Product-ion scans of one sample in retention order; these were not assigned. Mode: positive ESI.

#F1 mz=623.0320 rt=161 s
**MAIN PEAKS, > 20 %** 331.9552,393.9715,413.9774,455.9883,475.9944,477.9890,540.0037,558.0126,623.0311
**OTHER PEAKS, ≤ 20 %** 247.9322,269.9333,288.9299,290.9257,291.9372,311.9488,351.9615,353.9549,373.9590,415.9736,457.9840,478.9834,541.0047

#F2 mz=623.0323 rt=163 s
**MAIN PEAKS, > 20 %** 289.9423,331.9547,393.9699,413.9765,415.9726,455.9866,475.9928,477.9907,540.0072,541.0047,558.0170,623.0316
**OTHER PEAKS, ≤ 20 %** 204.9734,245.9343,269.9371,287.9516,290.9274,332.9393,352.9439,373.9591,395.9681,457.9801

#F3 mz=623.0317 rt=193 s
**MAIN PEAKS, > 20 %** 393.9702,413.9800,455.9886,475.9947,477.9906,540.0060,558.0171,623.0328
**OTHER PEAKS, ≤ 20 %** 206.9731,245.9373,269.9359,289.9423,290.9271,291.9393,331.9529,333.9473,351.9572,352.9421,353.9564,415.9713,478.9926,541.0061

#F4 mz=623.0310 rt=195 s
**MAIN PEAKS, > 20 %** 393.9680,413.9763,455.9883,457.9821,475.9934,477.9878,540.0048,558.0138,623.0319
**OTHER PEAKS, ≤ 20 %** 168.0013,246.9228,274.9344,287.9466,289.9440,290.9276,329.9609,331.9539,333.9485,351.9597,352.9403,373.9653,415.9722

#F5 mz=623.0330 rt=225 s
**MAIN PEAKS, > 20 %** 331.9567,351.9594,393.9695,415.9715,455.9889,477.9887,540.0047,558.0142,623.0312
**OTHER PEAKS, ≤ 20 %** 206.9691,245.9413,269.9380,274.9273,289.9427,311.9490,333.9507,353.9567,394.9679,413.9759,457.9777,475.9932,478.9883

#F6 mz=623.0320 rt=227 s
**MAIN PEAKS, > 20 %** 393.9699,413.9757,455.9868,475.9949,477.9901,540.0050,558.0153,623.0307
**OTHER PEAKS, ≤ 20 %** 274.9302,287.9475,289.9448,309.9500,329.9527,331.9540,333.9538,349.9632,351.9606,373.9608,411.9830,457.9779,495.9933,541.0140

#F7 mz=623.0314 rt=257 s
**MAIN PEAKS, > 20 %** 331.9530,393.9703,413.9779,455.9889,475.9924,477.9898,540.0063,558.0177,623.0297
**OTHER PEAKS, ≤ 20 %** 187.1105,287.9506,288.9310,289.9427,309.9547,311.9520,333.9479,349.9629,351.9611,352.9416,396.9507,415.9741,541.0068

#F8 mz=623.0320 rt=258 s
**MAIN PEAKS, > 20 %** 331.9559,393.9703,413.9756,415.9715,455.9865,475.9957,477.9897,540.0072,541.0082,558.0167,623.0308
**OTHER PEAKS, ≤ 20 %** 287.9481,289.9453,290.9272,329.9598,333.9461,351.9584,352.9430,353.9572,414.9683,457.9833,559.0045

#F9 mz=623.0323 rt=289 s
**MAIN PEAKS, > 20 %** 289.9435,331.9545,393.9734,413.9793,415.9737,455.9879,475.9944,477.9874,540.0054,541.0057,558.0188,623.0327
**OTHER PEAKS, ≤ 20 %** 125.9916,290.9234,291.9385,309.9523,329.9586,351.9582,353.9562,373.9690,457.9834,559.0193

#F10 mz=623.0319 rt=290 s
**MAIN PEAKS, > 20 %** 289.9460,291.9390,331.9529,351.9615,393.9700,413.9774,415.9773,455.9882,475.9953,477.9874,540.0063,558.0189,623.0311
**OTHER PEAKS, ≤ 20 %** 204.9739,245.9387,309.9489,311.9487,329.9597,349.9632,373.9677,478.9882,541.0143

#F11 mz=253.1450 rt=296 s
**MAIN PEAKS, > 20 %** 237.1142,253.1450
**OTHER PEAKS, ≤ 20 %** 208.0895,209.0898,210.1031,211.1091,223.1014,238.1201,239.1264,241.0824,242.0886

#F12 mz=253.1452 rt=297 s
**MAIN PEAKS, > 20 %** 237.1141,253.1451
**OTHER PEAKS, ≤ 20 %** 121.0281,208.0851,209.0950,210.1026,211.1060,212.1224,238.1195,239.1207,241.0826

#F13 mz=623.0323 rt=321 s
**MAIN PEAKS, > 20 %** 393.9702,413.9753,455.9879,475.9930,477.9901,540.0059,558.0168,623.0318
**OTHER PEAKS, ≤ 20 %** 125.9925,204.9709,269.9372,287.9443,289.9423,290.9275,311.9416,331.9535,351.9594,353.9560,395.9635,457.9853,494.0060,541.0072

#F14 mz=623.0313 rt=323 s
**MAIN PEAKS, > 20 %** 393.9687,455.9854,475.9931,477.9895,540.0048,558.0163,623.0322
**OTHER PEAKS, ≤ 20 %** 248.9773,269.9396,274.9297,289.9418,311.9469,329.9547,331.9535,336.9510,351.9586,353.9580,373.9624,413.9785,415.9718,457.9798,541.0102

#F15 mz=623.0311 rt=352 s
**MAIN PEAKS, > 20 %** 393.9696,413.9769,455.9872,475.9940,477.9881,540.0062,558.0177,623.0331
**OTHER PEAKS, ≤ 20 %** 274.9323,289.9454,290.9313,331.9536,336.9471,349.9638,351.9576,352.9435,415.9714,416.9656,457.9842,478.9897,541.0090,559.0145

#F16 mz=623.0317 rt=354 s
**MAIN PEAKS, > 20 %** 331.9536,393.9713,413.9770,415.9722,455.9904,475.9977,477.9904,540.0065,558.0150,623.0314
**OTHER PEAKS, ≤ 20 %** 125.9900,289.9464,290.9317,291.9395,329.9580,333.9494,349.9646,351.9629,371.9747,373.9632,395.9675,541.0078

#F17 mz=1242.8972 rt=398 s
**MAIN PEAKS, > 20 %** 355.2640,373.2756,374.2776,426.3233,427.3252,817.5822,834.6112,835.6135
**OTHER PEAKS, ≤ 20 %** 356.2667,375.2806,391.2849,392.2861,428.3280,799.5702,800.5734,818.5856,819.5875,836.6148,837.6166

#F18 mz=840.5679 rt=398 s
**MAIN PEAKS, > 20 %** 355.2634,356.2673,431.2776,432.2801
**OTHER PEAKS, ≤ 20 %** 357.2688,358.2717,373.2738,374.2777,375.2803,426.3219,427.3247,428.3274,429.3295,433.2825,449.2873,819.5887,820.5916,840.5663

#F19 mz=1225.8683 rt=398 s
**MAIN PEAKS, > 20 %** 355.2637,373.2743,374.2780,817.5828,818.5844
**OTHER PEAKS, ≤ 20 %** 356.2673,375.2815,391.2856,819.5884

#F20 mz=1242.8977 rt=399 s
**MAIN PEAKS, > 20 %** 355.2639,373.2756,374.2777,426.3232,427.3250,817.5821,818.5856,834.6108,835.6133
**OTHER PEAKS, ≤ 20 %** 356.2669,375.2805,391.2845,392.2874,428.3275,799.5701,800.5757,819.5869,836.6141,837.6154

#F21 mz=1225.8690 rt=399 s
**MAIN PEAKS, > 20 %** 355.2639,373.2745,374.2779,817.5816,818.5837
**OTHER PEAKS, ≤ 20 %** 356.2661,375.2779,391.2848,819.5854

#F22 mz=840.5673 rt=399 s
**MAIN PEAKS, > 20 %** 355.2639,356.2669,431.2773,432.2802
**OTHER PEAKS, ≤ 20 %** 357.2696,358.2715,373.2732,374.2777,375.2803,426.3219,427.3248,428.3270,433.2816,449.2854,819.5881,820.5912,840.5661

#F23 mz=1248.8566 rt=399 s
**MAIN PEAKS, > 20 %** 355.2635,356.2672,373.2743,374.2779,426.3218,427.3252,431.2771,818.5846,834.6065,835.6116,836.6147,839.5628
**OTHER PEAKS, ≤ 20 %** 357.2690,375.2801,391.2840,392.2885,428.3261,432.2813,817.5794,819.5880,837.6183,840.5656

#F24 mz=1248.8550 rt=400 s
**MAIN PEAKS, > 20 %** 355.2640,356.2665,373.2744,374.2773,426.3222,427.3249,428.3256,431.2779,818.5851,819.5867,834.6078,835.6118,836.6151,839.5642
**OTHER PEAKS, ≤ 20 %** 357.2713,375.2804,391.2846,392.2880,432.2803,817.5820,837.6153,840.5667

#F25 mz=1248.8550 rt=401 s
**MAIN PEAKS, > 20 %** 355.2635,356.2677,373.2744,374.2781,426.3216,427.3257,431.2769,818.5852,819.5895,834.6083,835.6118,836.6157,839.5626,840.5651
**OTHER PEAKS, ≤ 20 %** 357.2715,375.2808,391.2845,392.2873,428.3288,432.2796,817.5823,837.6185

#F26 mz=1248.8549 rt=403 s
**MAIN PEAKS, > 20 %** 355.2632,356.2656,373.2746,374.2777,426.3221,427.3250,431.2769,818.5850,834.6068,835.6112,836.6140,839.5630,840.5664
**OTHER PEAKS, ≤ 20 %** 375.2794,391.2838,392.2872,428.3278,432.2799,817.5793,819.5862,837.6163,841.5688

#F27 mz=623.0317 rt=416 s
**MAIN PEAKS, > 20 %** 331.9542,393.9693,413.9755,455.9875,475.9966,477.9883,540.0062,558.0181,623.0315
**OTHER PEAKS, ≤ 20 %** 247.9321,269.9389,287.9476,288.9337,289.9451,291.9445,333.9453,349.9666,351.9620,353.9550,415.9727,456.9937,541.0057

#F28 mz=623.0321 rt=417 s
**MAIN PEAKS, > 20 %** 393.9714,455.9894,475.9961,540.0048,558.0201,623.0308
**OTHER PEAKS, ≤ 20 %** 125.9926,246.9207,274.9352,289.9432,291.9364,292.9221,331.9561,351.9572,353.9506,373.9649,413.9735,415.9733,477.9901,478.9902,541.0063,602.0272

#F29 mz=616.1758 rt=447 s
**MAIN PEAKS, > 20 %** 557.1624,558.1638,616.1752
**OTHER PEAKS, ≤ 20 %** 200.1034,341.1426,498.1494,499.1490,555.1599,559.1698,614.1790

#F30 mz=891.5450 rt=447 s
**MAIN PEAKS, > 20 %** 299.2579,311.2576,312.2600,440.2760,452.2762,453.2797
**OTHER PEAKS, ≤ 20 %** 300.2616,419.2277,441.2787,462.2537,891.5446

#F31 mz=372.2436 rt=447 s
**MAIN PEAKS, > 20 %** 372.2437
**OTHER PEAKS, ≤ 20 %** 236.1303,251.1551,252.1558,327.1885,328.1903,356.2111,357.2154,360.1823,370.3807

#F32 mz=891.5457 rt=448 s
**MAIN PEAKS, > 20 %** 299.2577,300.2607,311.2584,312.2607,440.2759,441.2803,452.2766,453.2816
**OTHER PEAKS, ≤ 20 %** 164.0069,301.2582,313.2672,454.2817,462.2582,891.5405

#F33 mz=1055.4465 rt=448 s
**MAIN PEAKS, > 20 %** 616.1751,617.1786,1055.4413
**OTHER PEAKS, ≤ 20 %** 299.2577,440.2766,614.1792,615.1868,618.1851,634.1868,758.1899,1053.4447

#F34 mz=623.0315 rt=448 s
**MAIN PEAKS, > 20 %** 393.9712,415.9722,455.9841,477.9873,540.0044,558.0147,623.0299
**OTHER PEAKS, ≤ 20 %** 289.9450,290.9270,309.9494,331.9549,351.9628,353.9529,354.9413,373.9586,411.9843,413.9765,416.9450,457.9835,475.9917,494.0026,541.0112

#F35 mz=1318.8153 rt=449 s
**MAIN PEAKS, > 20 %** 299.2584,300.2615,440.2778,879.5462
**OTHER PEAKS, ≤ 20 %** 441.2794,880.5499,881.5450,1318.8204

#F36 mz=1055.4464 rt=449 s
**MAIN PEAKS, > 20 %** 616.1772,617.1788,1055.4451
**OTHER PEAKS, ≤ 20 %** 614.1793,615.1833,618.1819,1053.4535

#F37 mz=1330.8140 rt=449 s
**MAIN PEAKS, > 20 %** 299.2578,300.2629,311.2574,440.2774,441.2792,452.2766,462.2561,879.5463,880.5469,891.5449
**OTHER PEAKS, ≤ 20 %** 301.2703,312.2611,442.2826,453.2791,463.2584,892.5477,893.5510,901.5158,902.5215,1330.8246

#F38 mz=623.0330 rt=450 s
**MAIN PEAKS, > 20 %** 206.9680,299.2565,351.9611,393.9680,413.9776,455.9839,475.9965,477.9880,540.0046,558.0169,623.0340
**OTHER PEAKS, ≤ 20 %** 269.9393,290.9293,291.9351,311.9449,331.9530,333.9436,415.9743,457.9838,494.0070,541.0123,559.0201

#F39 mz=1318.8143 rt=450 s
**MAIN PEAKS, > 20 %** 299.2582,440.2775,879.5457
**OTHER PEAKS, ≤ 20 %** 300.2630,441.2812,880.5479,881.5498,1318.8160

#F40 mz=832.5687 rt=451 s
**MAIN PEAKS, > 20 %** 299.2581,300.2619,440.2776
**OTHER PEAKS, ≤ 20 %** 441.2805

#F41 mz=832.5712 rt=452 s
**MAIN PEAKS, > 20 %** 299.2599,300.2621,440.2790,441.2814
**OTHER PEAKS, ≤ 20 %** 442.2834

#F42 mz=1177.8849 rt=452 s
**MAIN PEAKS, > 20 %** 357.2821,358.2837,375.2901,785.5952,786.5971
**OTHER PEAKS, ≤ 20 %** 339.2688,340.2723,357.8994,359.2857,376.2935,787.5991,788.6009

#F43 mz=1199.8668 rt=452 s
**MAIN PEAKS, > 20 %** 415.2828,416.2857,807.5740,808.5779
**OTHER PEAKS, ≤ 20 %** 417.2858,433.2919,434.2962,809.5798

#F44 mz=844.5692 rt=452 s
**MAIN PEAKS, > 20 %** 311.2588,452.2784,453.2809
**OTHER PEAKS, ≤ 20 %** 312.2619,434.2667,454.2824

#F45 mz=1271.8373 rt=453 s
**MAIN PEAKS, > 20 %** 299.2588,300.2610,440.2778,879.5441,880.5507
**OTHER PEAKS, ≤ 20 %** 301.2638,441.2812,442.2796,881.5506

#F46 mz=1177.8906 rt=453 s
**MAIN PEAKS, > 20 %** 339.2695,357.2823,358.2845,375.2905,785.5944,786.5984,787.5999
**OTHER PEAKS, ≤ 20 %** 195.1383,215.1803,243.2105,321.2576,340.2724,357.9019,359.2859,376.2941,767.5806,786.5214,788.6007

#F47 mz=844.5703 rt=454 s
**MAIN PEAKS, > 20 %** 311.2589,452.2789,453.2814
**OTHER PEAKS, ≤ 20 %** 312.2621,434.2666,454.2829

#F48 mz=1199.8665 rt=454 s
**MAIN PEAKS, > 20 %** 415.2829,416.2860,807.5749,808.5788
**OTHER PEAKS, ≤ 20 %** 357.2793,417.2869,433.2922,434.2942,809.5786

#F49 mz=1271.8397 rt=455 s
**MAIN PEAKS, > 20 %** 299.2581,440.2776,879.5449,880.5473
**OTHER PEAKS, ≤ 20 %** 300.2613,422.2661,423.2733,441.2794,442.2820,881.5518

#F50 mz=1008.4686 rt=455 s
**MAIN PEAKS, > 20 %** 616.1765,617.1782
**OTHER PEAKS, ≤ 20 %** 614.1769,615.1802,618.1808

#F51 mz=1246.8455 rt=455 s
**MAIN PEAKS, > 20 %** 462.2592,463.2626,854.5489
**OTHER PEAKS, ≤ 20 %** 419.2150,459.2465,464.2645,855.5549,856.5601

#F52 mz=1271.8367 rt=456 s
**MAIN PEAKS, > 20 %** 299.2582,440.2777,879.5460,880.5484
**OTHER PEAKS, ≤ 20 %** 300.2613,422.2666,423.2694,441.2808,442.2805,881.5508

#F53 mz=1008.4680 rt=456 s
**MAIN PEAKS, > 20 %** 616.1758,617.1782
**OTHER PEAKS, ≤ 20 %** 614.1755,618.1793

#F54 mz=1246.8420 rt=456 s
**MAIN PEAKS, > 20 %** 462.2587,854.5497
**OTHER PEAKS, ≤ 20 %** 419.2172,463.2629,464.2636,855.5527,856.5566

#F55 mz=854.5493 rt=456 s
**MAIN PEAKS, > 20 %** 419.2160,462.2584
**OTHER PEAKS, ≤ 20 %** 164.0079,299.2617,401.2018,402.2042,420.2181,440.2751,463.2611,464.2617

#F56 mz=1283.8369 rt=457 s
**MAIN PEAKS, > 20 %** 299.2565,311.2573,440.2764,452.2757,453.2787,891.5455,892.5456
**OTHER PEAKS, ≤ 20 %** 300.2574,312.2646,391.2258,422.2670,434.2658,441.2793,442.2887,496.1989,497.1977,498.1908,499.1913,888.4918,889.4909,890.4869,893.5513

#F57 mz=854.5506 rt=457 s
**MAIN PEAKS, > 20 %** 419.2166,420.2200,462.2587,463.2640
**OTHER PEAKS, ≤ 20 %** 145.9962,299.2571,401.2039,402.2121,421.2181,440.2821,459.2531,464.2757,465.2713

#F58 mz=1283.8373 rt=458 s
**MAIN PEAKS, > 20 %** 299.2585,311.2585,440.2784,441.2799,452.2774,453.2793,496.1930,891.5475,892.5508
**OTHER PEAKS, ≤ 20 %** 216.0638,300.2570,312.2612,422.2650,423.2697,434.2645,435.2747,454.2781,498.1930,888.4935,889.4839,890.4872,893.5443

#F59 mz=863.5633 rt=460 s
**MAIN PEAKS, > 20 %** 299.2582,325.2719,326.2763,453.2627,467.2941,471.2679
**OTHER PEAKS, ≤ 20 %** 155.0111,173.0255,300.2602,327.2801,435.2500,449.2997,466.2898,468.2913,472.2711

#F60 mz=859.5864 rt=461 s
**MAIN PEAKS, > 20 %** 325.2734,326.2777,466.2921,467.2957
**OTHER PEAKS, ≤ 20 %** 299.2574,327.2791,420.2169,453.2614,462.2545,463.2608,464.2640,468.2964,471.2695

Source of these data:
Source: Stenotrophomonas
Mass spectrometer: maXis 4G
Sample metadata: material: microbial isolate extract
Dataset: Subset of metabolome from diseased human lung for protocol example
Accession: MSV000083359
